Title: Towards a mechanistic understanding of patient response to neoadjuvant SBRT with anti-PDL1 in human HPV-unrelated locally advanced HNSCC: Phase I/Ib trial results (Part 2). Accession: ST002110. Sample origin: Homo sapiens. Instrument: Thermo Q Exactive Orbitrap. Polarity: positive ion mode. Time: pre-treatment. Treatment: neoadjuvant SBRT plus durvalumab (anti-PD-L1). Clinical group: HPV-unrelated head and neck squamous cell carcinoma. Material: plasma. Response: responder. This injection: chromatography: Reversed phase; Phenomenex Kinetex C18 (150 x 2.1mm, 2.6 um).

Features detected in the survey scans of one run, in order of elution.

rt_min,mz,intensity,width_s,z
2.72,800.671,2.6e3,5,-
2.72,419.747,2.6e3,7,-
2.72,178.949,1.8e3,4,-
2.72,274.273,1.5e3,6,-
2.72,72.081,1.1e3,4,-
2.72,429.372,2.6e3,8,-
2.72,183.020,2.4e3,10,-
2.72,741.528,1.8e3,5,-
2.72,677.549,1.7e3,5,-
2.72,282.168,1.5e3,3,-
2.73,84.064,7.5e4,2,-
2.73,757.621,5.4e3,9,-
2.73,790.571,4.6e3,19,-
2.73,163.001,2.8e3,6,-
2.73,130.050,2.5e3,21,-
2.73,130.095,2.4e3,11,-
2.73,184.069,2.3e3,15,-
2.73,167.998,2.0e3,5,-
2.73,147.076,1.8e3,12,-
2.74,84.057,1.2e4,5,-
2.74,216.981,8.3e3,39,-
2.74,140.986,7.1e3,35,-
2.75,181.014,2.6e4,73,-
2.75,215.983,1.8e4,38,-
2.75,675.543,1.7e4,19,1
2.75,156.991,9.2e3,14,-
2.75,792.551,9.1e3,7,-
2.75,526.430,7.5e3,4,-
2.75,809.651,3.5e3,18,-
2.75,820.582,2.8e3,6,-
2.75,483.408,2.7e3,7,-
2.75,198.017,2.4e3,9,-
2.75,835.664,1.9e3,6,-
2.75,658.509,1.8e3,4,-
2.75,214.180,1.5e3,6,-
2.75,733.616,1.4e3,11,-
2.76,81.045,7.3e4,2,-
2.76,113.071,5.3e4,2,-
2.76,140.082,4.8e4,3,-
2.76,91.504,2.5e3,12,-
2.76,131.082,1.7e3,7,-
2.77,111.519,3.3e4,40,-
2.77,311.305,8.0e3,2,-
2.77,476.274,6.0e3,6,-
2.77,182.022,3.4e3,46,-
2.77,774.540,2.0e3,6,-
2.77,718.594,2.0e3,12,-
2.78,454.292,2.5e4,6,1
2.78,112.019,1.8e4,2,-
2.78,228.007,7.7e3,59,-
2.78,120.025,5.3e3,10,-
2.78,570.457,5.3e3,4,-
2.78,227.010,4.3e3,8,-
2.78,108.081,2.9e3,7,-
2.78,815.693,2.0e3,10,-
2.78,467.373,1.9e3,4,-
2.78,354.932,1.7e3,4,-
2.78,223.988,3.4e4,38,-
2.78,468.308,3.3e4,6,-
2.78,179.093,1.4e4,5,-
2.78,84.057,1.2e4,4,-
2.78,482.404,8.6e3,5,-
2.78,438.378,8.2e3,4,1
2.78,490.290,6.5e3,7,-
2.78,152.082,5.8e3,6,-
2.78,808.075,4.0e3,10,-
2.78,134.071,3.9e3,4,-
2.78,786.655,3.2e3,16,-
2.78,151.097,1.9e3,5,-
2.78,227.015,1.8e3,12,-
2.79,112.018,3.1e4,15,-
2.79,337.167,1.1e4,3,-
2.79,554.175,6.6e3,2,-
2.79,350.326,4.1e3,6,-
2.80,111.020,7.5e4,40,-
2.80,394.352,8.8e3,4,1
2.80,355.281,4.4e3,5,-
2.80,443.334,4.4e3,4,-
2.80,531.407,3.8e3,4,1
2.80,614.483,3.0e3,5,-
2.80,112.519,2.8e3,8,-
2.80,218.978,2.6e3,11,-
2.80,120.102,1.6e3,4,-
2.80,279.159,1.3e3,4,-
2.80,230.005,1.2e3,4,-
2.81,469.311,7.5e3,6,-
2.81,502.290,5.5e3,3,-
2.81,399.308,3.5e3,6,-
2.81,224.988,3.3e3,18,-
2.81,107.070,3.3e3,11,-
2.81,700.571,3.2e3,5,-
2.81,570.354,2.9e3,3,-
2.81,837.617,2.6e3,9,-
2.81,491.293,2.4e3,7,-
2.81,377.326,2.3e3,4,-
2.81,130.086,2.1e3,11,-
2.81,722.553,2.0e3,4,-
2.81,823.543,1.6e3,5,-
2.81,114.066,1.3e3,11,-
2.82,176.952,4.0e3,3,-
2.82,819.572,2.6e3,3,2
2.82,368.425,1.8e3,4,-
2.82,378.041,1.4e3,4,-
2.83,269.226,2.3e5,2,1
2.83,81.045,5.8e4,2,-
2.83,140.082,3.9e4,3,-
2.83,141.983,2.0e4,40,-
2.83,480.308,1.4e4,6,1
2.83,133.033,3.4e3,7,-
2.83,139.087,1.8e3,10,-
2.83,87.092,1.7e3,4,-
2.83,400.764,1.6e3,5,-
2.83,93.057,1.3e3,12,-
2.83,103.075,9.5e2,5,-
2.83,178.991,4.5e3,26,-
2.83,142.967,2.0e3,11,-
2.83,212.201,2.0e3,4,-
2.83,174.128,1.9e3,4,-
2.84,121.023,2.1e3,18,-
2.84,711.542,1.8e3,4,-
2.85,140.996,2.7e3,22,-
2.85,226.951,1.5e3,4,-
2.86,544.339,3.1e5,6,1
2.86,520.339,8.6e4,6,1
2.86,566.321,6.5e4,6,1
2.86,256.263,7.2e3,2,-
2.86,482.360,4.1e3,12,-
2.86,157.988,3.7e3,25,-
2.86,98.984,2.6e3,28,-
2.86,634.308,2.5e3,5,-
2.87,143.981,3.2e3,62,-
2.87,213.142,1.6e3,7,-
2.88,118.050,2.4e3,6,-
2.88,821.529,2.2e3,3,-
2.89,542.321,1.8e4,6,1
2.89,217.979,9.9e3,38,-
2.89,209.013,5.7e3,39,-
2.89,582.295,4.7e3,5,-
2.89,219.976,3.5e3,33,-
2.89,91.006,2.7e3,16,-
2.89,221.994,2.0e3,15,-
2.89,819.607,1.5e3,5,-
2.89,834.599,2.1e4,32,-
2.89,207.017,1.1e4,60,-
2.89,282.279,1.1e4,3,-
2.89,184.170,3.1e3,9,-
2.89,366.373,2.8e3,17,-
2.89,153.044,2.5e3,4,-
2.89,491.310,2.2e3,5,-
2.89,820.490,1.9e3,3,-
2.89,354.932,1.4e3,4,-
2.90,833.585,1.4e4,21,-
2.90,752.557,7.5e3,7,-
2.90,512.334,5.1e3,5,-
2.90,814.621,3.5e3,7,-
2.90,774.540,2.5e3,13,-
2.90,238.004,2.1e3,8,-
2.90,795.068,2.0e3,3,-
2.90,199.015,1.9e3,12,-
2.90,730.537,1.9e3,7,-
2.90,185.007,1.8e3,8,-
2.90,742.536,1.7e3,11,-
2.91,71.060,9.8e3,3,-
2.91,172.975,3.7e3,64,-
2.91,747.572,3.5e3,10,-
2.91,779.539,3.2e3,11,-
2.92,81.045,8.1e4,2,-
2.92,131.533,6.2e4,39,-
2.92,140.082,4.9e4,2,-
2.92,132.531,2.5e4,39,-
2.92,95.060,2.3e4,3,-
2.92,179.093,1.4e4,6,-
2.92,84.057,1.3e4,5,-
2.92,104.107,1.2e4,3,-
2.92,110.071,7.5e3,3,-
2.92,90.507,5.7e3,19,-
2.92,152.082,5.2e3,11,-
2.92,120.055,4.5e3,8,-
2.92,117.066,4.4e3,5,-
2.92,76.039,4.2e3,36,-
2.92,85.076,3.8e3,3,-
2.92,820.076,2.5e3,4,-
2.92,231.928,2.4e3,12,-
2.92,91.505,2.4e3,5,-
2.92,70.048,2.0e3,6,-
2.93,809.082,2.1e3,3,-
2.96,494.323,4.0e4,7,1
2.96,354.337,5.8e3,3,-
2.96,140.904,5.2e3,4,-
2.96,770.600,1.9e3,4,-
2.96,438.298,4.5e3,4,-
2.96,336.326,3.1e3,4,-
2.96,133.033,2.3e3,6,-
2.96,172.103,1.9e3,10,-
2.97,140.082,3.3e4,6,-
2.97,99.055,2.1e4,4,-
2.97,208.015,4.6e3,38,-
2.97,822.537,4.1e3,6,1
2.97,375.214,2.8e3,10,-
2.97,228.232,2.2e3,20,-
2.97,800.670,1.8e3,4,-
2.97,103.075,1.5e3,5,-
2.98,810.600,1.3e5,30,1
2.98,84.064,7.6e4,33,-
2.98,139.988,5.4e4,76,-
2.98,521.419,3.3e4,2,1
2.98,832.582,3.0e4,11,-
2.98,561.412,2.6e4,2,1
2.98,756.553,2.1e4,11,-
2.98,84.057,1.3e4,7,-
2.98,123.971,1.2e4,10,-
2.98,835.603,1.2e4,30,1
2.98,516.305,1.1e4,8,1
2.98,794.605,1.0e4,10,1
2.98,796.524,9.8e3,4,-
2.98,772.585,9.4e3,11,-
2.98,778.536,7.4e3,10,-
2.98,210.127,7.0e3,26,-
2.98,408.368,6.9e3,5,-
2.98,556.457,6.6e3,2,-
2.98,539.430,6.5e3,4,-
2.98,856.581,4.8e3,31,1
2.98,790.621,3.9e3,3,-
2.98,155.154,3.8e3,3,-
2.98,132.102,3.5e3,4,-
2.98,865.527,3.3e3,5,-
2.98,806.060,3.3e3,3,-
2.98,793.592,2.6e3,8,-
2.98,818.603,2.5e3,8,-
2.98,216.923,2.5e3,14,-
2.98,508.376,2.4e3,14,-
2.98,215.125,2.3e3,7,-
2.98,744.584,2.0e3,2,-
2.98,106.957,1.8e3,4,-
2.98,216.986,1.6e3,6,-
2.99,570.355,1.2e4,4,1
2.99,592.337,4.0e3,5,-
2.99,767.540,3.1e3,19,-
2.99,106.951,3.0e3,4,-
2.99,112.519,3.0e3,7,-
2.99,98.961,2.9e3,8,-
2.99,151.123,2.8e3,9,-
2.99,762.584,2.6e3,9,-
2.99,841.510,2.0e3,5,-
2.99,226.159,1.7e3,9,-
2.99,815.694,1.5e3,5,-
2.99,90.055,1.3e3,7,-
3.00,81.045,6.8e4,4,1
3.00,123.941,4.3e3,6,-
3.00,154.097,2.0e3,8,-
3.01,179.933,3.5e3,10,-
3.01,227.015,1.8e3,9,-
3.01,209.153,6.9e3,3,-
3.01,191.143,3.0e3,3,-
3.01,795.068,2.9e3,10,-
3.01,224.988,2.5e3,11,-
3.01,120.102,1.8e3,13,-
3.01,211.169,1.4e3,3,-
3.02,228.196,3.2e4,3,1
3.02,244.190,1.8e4,3,-
3.02,226.180,1.6e4,3,-
3.02,179.093,1.6e4,3,-
3.02,408.308,7.2e3,2,-
3.02,198.185,5.2e3,4,-
3.03,469.388,2.8e4,3,1
3.03,491.370,9.9e3,3,-
3.03,563.428,8.4e3,3,-
3.03,628.499,4.3e3,2,-
3.03,142.123,3.7e3,8,-
3.03,513.352,3.6e3,3,-
3.03,299.258,3.2e3,7,-
3.03,837.616,2.5e3,10,-
3.04,148.087,5.2e3,5,-
3.04,134.071,4.0e3,8,-
3.04,133.063,1.5e3,5,-
3.05,584.472,1.0e4,3,-
3.05,550.628,3.4e3,18,-
3.05,823.541,3.3e3,4,-
3.05,891.544,2.5e3,4,-
3.05,137.107,2.1e3,5,-
3.05,185.007,1.8e3,9,-
3.06,540.446,9.7e3,3,1
3.06,254.247,3.1e3,28,-
3.06,518.321,2.3e3,4,-
3.06,178.949,1.8e3,9,-
3.06,221.994,1.2e3,5,-
3.07,82.945,3.3e4,14,-
3.07,496.420,1.5e4,3,1
3.07,838.509,1.1e4,4,-
3.07,757.557,9.0e3,11,-
3.07,807.068,5.0e3,7,-
3.07,746.567,4.9e3,10,-
3.07,236.998,3.8e3,9,-
3.07,140.991,3.4e3,26,-
3.07,501.375,3.3e3,4,-
3.07,779.539,3.2e3,26,-
3.07,199.180,3.1e3,6,-
3.07,604.311,3.1e3,4,-
3.07,755.539,3.0e3,4,-
3.07,218.978,3.0e3,5,-
3.07,148.935,2.9e3,6,-
3.07,79.021,2.7e3,25,-
3.07,279.231,2.5e3,2,-
3.07,132.055,2.4e3,13,-
3.07,214.180,2.4e3,11,-
3.07,98.919,2.2e3,20,-
3.07,139.087,2.0e3,9,-
3.07,711.541,1.7e3,5,-
3.07,239.149,1.7e3,3,-
3.07,184.133,1.6e3,7,-
3.07,73.076,1.5e3,9,-
3.07,80.948,1.1e5,14,-
3.07,524.370,9.7e4,7,1
3.07,546.353,3.5e4,5,-
3.07,121.974,3.1e4,14,-
3.07,452.394,9.9e3,3,-
3.07,96.922,7.5e3,9,-
3.07,138.906,6.2e3,5,-
3.07,457.349,6.1e3,3,-
3.07,107.967,5.5e3,12,-
3.07,601.485,4.7e3,12,-
3.07,820.581,3.8e3,8,-
3.07,890.539,3.7e3,9,-
3.07,112.021,3.4e3,7,-
3.07,753.053,3.2e3,5,1
3.07,468.419,3.0e3,7,-
3.07,195.993,3.0e3,7,-
3.07,482.323,2.9e3,10,-
3.07,326.378,2.9e3,8,-
3.07,818.565,2.8e3,8,-
3.07,125.084,2.8e3,54,-
3.07,548.359,2.7e3,8,-
3.07,568.338,2.4e3,7,-
3.07,858.596,2.1e3,6,-
3.07,198.862,2.0e3,3,-
3.07,112.112,1.8e3,7,-
3.07,144.933,1.5e3,6,-
3.08,98.071,1.2e4,4,-
3.08,84.057,1.0e4,2,-
3.08,163.001,3.4e3,11,-
3.08,91.006,3.4e3,5,-
3.08,155.118,2.4e3,8,-
3.08,116.082,1.9e3,5,-
3.08,199.015,1.4e3,6,-
3.09,413.323,3.6e3,3,-
3.09,757.620,2.3e3,9,-
3.09,227.154,2.2e3,5,-
3.09,364.357,1.6e3,9,-
3.10,256.263,3.5e3,4,-
3.10,438.378,1.9e3,9,-
3.11,81.045,8.4e4,2,-
3.11,140.082,4.5e4,2,-
3.11,104.107,1.7e4,3,-
3.11,114.091,1.6e4,46,-
3.11,179.093,1.4e4,3,-
3.11,125.071,1.3e4,10,-
3.11,71.060,9.3e3,4,-
3.11,469.388,8.3e3,3,-
3.11,110.071,7.1e3,2,-
3.11,369.297,5.5e3,3,-
3.11,120.055,5.1e3,4,-
3.11,158.154,4.2e3,13,-
3.11,112.896,3.7e3,4,-
3.11,143.118,3.5e3,29,-
3.11,123.941,3.5e3,4,-
3.11,212.201,3.1e3,7,-
3.11,254.190,2.4e3,6,-
3.11,666.602,2.4e3,4,-
3.11,526.430,2.3e3,4,-
3.11,144.838,2.2e3,13,-
3.11,384.347,2.0e3,4,-
3.11,214.253,1.9e3,4,-
3.11,106.000,1.7e3,5,-
3.11,643.587,1.5e3,5,-
3.11,79.042,1.3e3,5,-
3.12,102.066,1.5e4,48,-
3.12,79.990,5.0e3,5,-
3.12,179.064,1.9e3,4,-
3.12,123.100,1.3e3,6,-
3.13,112.519,2.6e3,10,-
3.13,135.117,1.8e3,19,-
3.13,171.943,2.4e3,6,-
3.13,103.075,1.6e3,6,-
3.13,113.107,1.5e3,4,-
3.14,482.404,2.1e3,12,-
3.14,343.285,1.6e3,5,-
3.15,90.091,2.5e3,9,-
3.15,257.168,2.5e3,6,-
3.17,380.209,7.3e3,3,-
3.17,816.587,3.8e3,14,-
3.17,615.459,2.5e3,6,-
3.17,228.232,2.2e3,8,-
3.17,283.262,2.1e3,3,-
3.17,268.263,2.1e3,19,-
3.17,340.348,1.4e3,5,-
3.18,163.098,1.6e4,2,-
3.18,161.082,1.2e4,2,-
3.18,139.915,9.3e3,3,-
3.18,299.110,3.0e3,10,-
3.18,164.143,2.1e3,12,-
